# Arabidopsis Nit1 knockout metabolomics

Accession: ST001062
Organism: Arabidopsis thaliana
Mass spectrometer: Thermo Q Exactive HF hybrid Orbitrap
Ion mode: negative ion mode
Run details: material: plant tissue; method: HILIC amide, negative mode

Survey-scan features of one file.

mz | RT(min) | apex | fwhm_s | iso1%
475.1311 | 8.05 | 3.9e5 | 3 | -
283.1036 | 8.06 | 4.4e6 | 3 | 13
348.0874 | 8.06 | 1.2e6 | 2 | -
101.0232 | 8.06 | 1.0e6 | 2 | -
341.0913 | 8.06 | 7.6e5 | 3 | -
251.0773 | 8.06 | 7.3e5 | 3 | -
78.9577 | 8.06 | 3.0e5 | 1 | -
183.9737 | 8.07 | 5.4e5 | 2 | -
132.9840 | 8.07 | 5.1e5 | 3 | -
395.0963 | 8.07 | 2.7e6 | 3 | 14
239.0772 | 8.07 | 1.9e6 | 3 | 10
250.0391 | 8.07 | 1.8e6 | 7 | -
302.0732 | 8.07 | 1.7e6 | 3 | 12
225.0039 | 8.07 | 1.0e6 | 22 | 10
255.0003 | 8.07 | 6.5e5 | 8 | -
449.1515 | 8.07 | 5.9e5 | 9 | -
96.9588 | 8.07 | 3.9e5 | 2 | -
253.0388 | 8.07 | 3.0e5 | 3 | -
351.0701 | 8.08 | 1.7e6 | 3 | 13
78.9578 | 8.08 | 1.4e6 | 2 | -
450.1555 | 8.08 | 5.6e5 | 3 | -
216.0623 | 8.08 | 3.2e5 | 3 | -
310.0572 | 8.09 | 2.5e6 | 2 | 16
266.0673 | 8.09 | 4.9e5 | 2 | -
234.0805 | 8.09 | 4.8e5 | 3 | -
318.0942 | 8.09 | 4.2e5 | 3 | -
85.0281 | 8.09 | 2.9e5 | 4 | -
278.0342 | 8.11 | 3.7e5 | 3 | -
74.0234 | 8.13 | 3.3e6 | 2 | -
78.9578 | 8.13 | 1.8e6 | 4 | -
133.0413 | 8.13 | 9.6e5 | 4 | -
133.0084 | 8.13 | 9.5e5 | 2 | -
132.9847 | 8.13 | 6.9e5 | 5 | -
285.0859 | 8.13 | 4.8e5 | 2 | -
186.0377 | 8.13 | 3.3e5 | 6 | -
244.9597 | 8.13 | 3.3e5 | 4 | -
233.0777 | 8.13 | 3.3e5 | 3 | -
202.0353 | 8.14 | 4.6e6 | 9 | 9
295.1036 | 8.14 | 2.4e6 | 3 | 11
103.0025 | 8.14 | 1.7e6 | 3 | -
129.0183 | 8.14 | 1.6e6 | 8 | -
347.0387 | 8.14 | 1.2e6 | 4 | 15
133.0073 | 8.14 | 9.4e5 | 3 | -
163.0240 | 8.14 | 9.0e5 | 4 | -
419.1412 | 8.14 | 8.0e5 | 3 | -
204.0873 | 8.14 | 7.6e5 | 3 | -
307.0600 | 8.14 | 7.5e5 | 3 | -
375.1146 | 8.14 | 6.4e5 | 3 | 15
184.0244 | 8.14 | 6.4e5 | 8 | -
167.0437 | 8.14 | 5.5e5 | 3 | -
72.0078 | 8.14 | 5.3e5 | 3 | -
230.0433 | 8.14 | 4.8e5 | 3 | -
237.0615 | 8.14 | 4.4e5 | 5 | -
259.0914 | 8.14 | 4.4e5 | 3 | -
136.9903 | 8.14 | 3.5e5 | 3 | -
248.0234 | 8.14 | 3.4e5 | 9 | -
209.1207 | 8.14 | 3.3e5 | 3 | -
218.0666 | 8.14 | 3.3e5 | 11 | -
289.0205 | 8.14 | 3.3e5 | 2 | -
73.0281 | 8.14 | 3.2e5 | 4 | -
165.0780 | 8.14 | 3.2e5 | 3 | -
298.0684 | 8.14 | 2.9e5 | 7 | -
72.9918 | 8.14 | 1.2e6 | 3 | -
320.0542 | 8.14 | 1.0e6 | 2 | -
160.0607 | 8.14 | 9.1e5 | 2 | -
189.0035 | 8.14 | 7.6e5 | 3 | -
207.0142 | 8.14 | 6.1e5 | 2 | -
427.0733 | 8.14 | 4.1e5 | 8 | -
85.0282 | 8.14 | 3.8e5 | 2 | -
331.0886 | 8.14 | 2.9e5 | 3 | -
74.0234 | 8.15 | 3.4e6 | 2 | -
370.0993 | 8.15 | 1.5e6 | 2 | -
321.0585 | 8.15 | 9.9e5 | 4 | -
204.0510 | 8.15 | 7.1e5 | 2 | -
132.9867 | 8.15 | 5.0e5 | 3 | -
203.1034 | 8.15 | 4.8e5 | 3 | -
272.0183 | 8.15 | 3.9e5 | 2 | -
206.0852 | 8.15 | 2.8e5 | 3 | -
131.0339 | 8.16 | 3.4e6 | 5 | -
160.0243 | 8.16 | 2.1e6 | 2 | -
215.0228 | 8.16 | 1.4e6 | 3 | -
319.0309 | 8.16 | 4.8e5 | 7 | -
471.0995 | 8.16 | 4.7e5 | 10 | -
326.0731 | 8.16 | 4.3e5 | 3 | -
304.0342 | 8.16 | 3.9e5 | 3 | -
568.0838 | 8.16 | 3.6e5 | 2 | -
233.0235 | 8.16 | 3.0e5 | 2 | -
340.0886 | 8.16 | 3.0e5 | 2 | -
134.0166 | 8.17 | 2.4e6 | 3 | -
286.0571 | 8.17 | 4.7e5 | 3 | -
101.0232 | 8.18 | 3.6e6 | 2 | 4
243.0622 | 8.18 | 2.6e6 | 5 | 11
94.9796 | 8.18 | 1.3e6 | 2 | -
205.0350 | 8.18 | 1.2e6 | 2 | 9
201.0988 | 8.18 | 6.1e5 | 4 | -
441.0887 | 8.18 | 3.0e5 | 2 | -
377.0497 | 8.18 | 3.0e5 | 3 | -
128.0343 | 8.19 | 2.2e6 | 4 | -
237.0074 | 8.19 | 9.7e5 | 6 | 9
182.0565 | 8.19 | 4.3e5 | 3 | -
91.0024 | 8.19 | 1.9e6 | 7 | 2
112.9845 | 8.19 | 5.0e5 | 7 | -
265.0567 | 8.20 | 4.8e5 | 3 | -
245.0304 | 8.21 | 3.7e5 | 3 | -
132.0656 | 8.22 | 3.1e6 | 3 | 5
231.0985 | 8.22 | 1.3e6 | 5 | 9
224.0773 | 8.22 | 3.1e5 | 5 | -
210.0074 | 8.23 | 4.0e6 | 2 | 5
166.0172 | 8.23 | 1.6e6 | 2 | 7
160.0607 | 8.24 | 4.8e6 | 3 | 8
124.0063 | 8.24 | 1.5e6 | 2 | -
204.0509 | 8.24 | 1.0e6 | 3 | -
232.0461 | 8.24 | 4.6e5 | 4 | -
440.1049 | 8.24 | 3.4e5 | 2 | -
300.0727 | 8.25 | 6.0e5 | 4 | -
256.0828 | 8.25 | 4.6e5 | 3 | -
213.0780 | 8.25 | 3.6e5 | 8 | -
460.0925 | 8.25 | 2.9e5 | 4 | 21
188.0559 | 8.26 | 2.5e6 | 4 | 8
91.0024 | 8.26 | 1.8e6 | 5 | -
271.0687 | 8.26 | 4.2e5 | 4 | -
339.0935 | 8.26 | 2.9e5 | 2 | -
255.0545 | 8.27 | 4.1e6 | 3 | 9
335.0259 | 8.27 | 6.9e5 | 5 | 8
220.0460 | 8.27 | 6.9e5 | 2 | 23
402.0893 | 8.27 | 5.7e5 | 3 | -
72.9917 | 8.27 | 5.5e5 | 4 | -
146.9650 | 8.27 | 5.5e5 | 3 | -
105.0181 | 8.27 | 4.4e5 | 8 | -
239.0594 | 8.27 | 4.2e5 | 3 | -
207.0506 | 8.28 | 4.0e6 | 3 | 9
210.0696 | 8.28 | 2.8e6 | 3 | -
128.0342 | 8.28 | 2.3e6 | 6 | -
163.0603 | 8.28 | 2.1e6 | 3 | 5
193.0348 | 8.28 | 2.0e6 | 3 | 6
89.0231 | 8.28 | 1.9e6 | 3 | -
103.0025 | 8.28 | 1.5e6 | 8 | -
290.0884 | 8.28 | 1.4e6 | 3 | 12
175.0240 | 8.28 | 1.2e6 | 3 | -
321.0829 | 8.28 | 9.3e5 | 7 | 13
174.0401 | 8.28 | 8.6e5 | 2 | -
87.0075 | 8.28 | 8.1e5 | 6 | -
376.1096 | 8.28 | 7.6e5 | 2 | -
312.0952 | 8.28 | 6.8e5 | 5 | -
158.0451 | 8.28 | 6.3e5 | 3 | -
205.0712 | 8.28 | 6.1e5 | 3 | -
112.9845 | 8.28 | 5.8e5 | 13 | -
175.0605 | 8.28 | 4.8e5 | 6 | -
249.0075 | 8.28 | 4.4e5 | 4 | -
254.0155 | 8.28 | 4.4e5 | 3 | -
359.1197 | 8.28 | 4.0e5 | 2 | -
237.0436 | 8.28 | 3.9e5 | 2 | -
219.0618 | 8.28 | 3.9e5 | 2 | -
148.0322 | 8.28 | 3.5e5 | 4 | -
113.0232 | 8.28 | 3.3e5 | 15 | -
241.0804 | 8.28 | 3.2e5 | 2 | -
103.0388 | 8.28 | 3.2e5 | 3 | -
236.0887 | 8.28 | 3.1e5 | 2 | -
374.0942 | 8.28 | 2.9e5 | 3 | -
99.0075 | 8.28 | 2.8e5 | 3 | -
144.0294 | 8.28 | 2.7e5 | 2 | -
131.0339 | 8.29 | 4.4e6 | 6 | 5
353.0365 | 8.29 | 1.3e6 | 9 | 15
245.0778 | 8.29 | 1.1e6 | 2 | -
291.0473 | 8.29 | 4.9e5 | 6 | -
453.1018 | 8.29 | 1.8e6 | 6 | -
245.1143 | 8.29 | 9.5e5 | 3 | 15
74.0234 | 8.30 | 2.9e6 | 4 | -
515.2096 | 8.30 | 1.5e6 | 3 | 19
455.1025 | 8.30 | 6.0e5 | 6 | -
133.0173 | 8.31 | 1.4e6 | 5 | -
607.1738 | 8.31 | 8.0e5 | 3 | 31
133.0204 | 8.31 | 6.0e5 | 5 | -
515.1623 | 8.32 | 1.5e6 | 3 | 28
477.1483 | 8.32 | 1.0e6 | 3 | 18
460.1677 | 8.32 | 4.2e5 | 4 | -
489.1463 | 8.32 | 2.9e5 | 4 | -
551.1836 | 8.32 | 3.7e6 | 3 | 18
491.1623 | 8.32 | 3.1e6 | 3 | 22
377.0859 | 8.32 | 2.9e6 | 5 | 14
577.1630 | 8.32 | 2.0e6 | 5 | 26
187.9412 | 8.32 | 1.6e6 | 9 | -
281.0879 | 8.32 | 1.5e6 | 3 | 12
521.1728 | 8.32 | 1.5e6 | 4 | 22
96.7784 | 8.32 | 1.4e6 | 3 | -
549.1680 | 8.32 | 1.0e6 | 4 | -
623.2049 | 8.32 | 7.8e5 | 3 | 28
96.7803 | 8.32 | 7.3e5 | 3 | -
85.2769 | 8.32 | 5.0e5 | 3 | -
101.0259 | 8.32 | 4.7e5 | 4 | -
61.9862 | 8.32 | 4.0e5 | 6 | -
513.1460 | 8.32 | 3.9e5 | 8 | -
729.2322 | 8.32 | 3.7e5 | 3 | -
415.1101 | 8.32 | 3.1e5 | 3 | -
229.9370 | 8.32 | 2.9e5 | 10 | -
505.1779 | 8.32 | 2.9e5 | 3 | -
533.1365 | 8.33 | 1.6e6 | 6 | 21
89.0231 | 8.33 | 1.1e6 | 2 | -
261.0729 | 8.33 | 6.7e5 | 3 | -
232.9310 | 8.33 | 6.3e5 | 10 | -
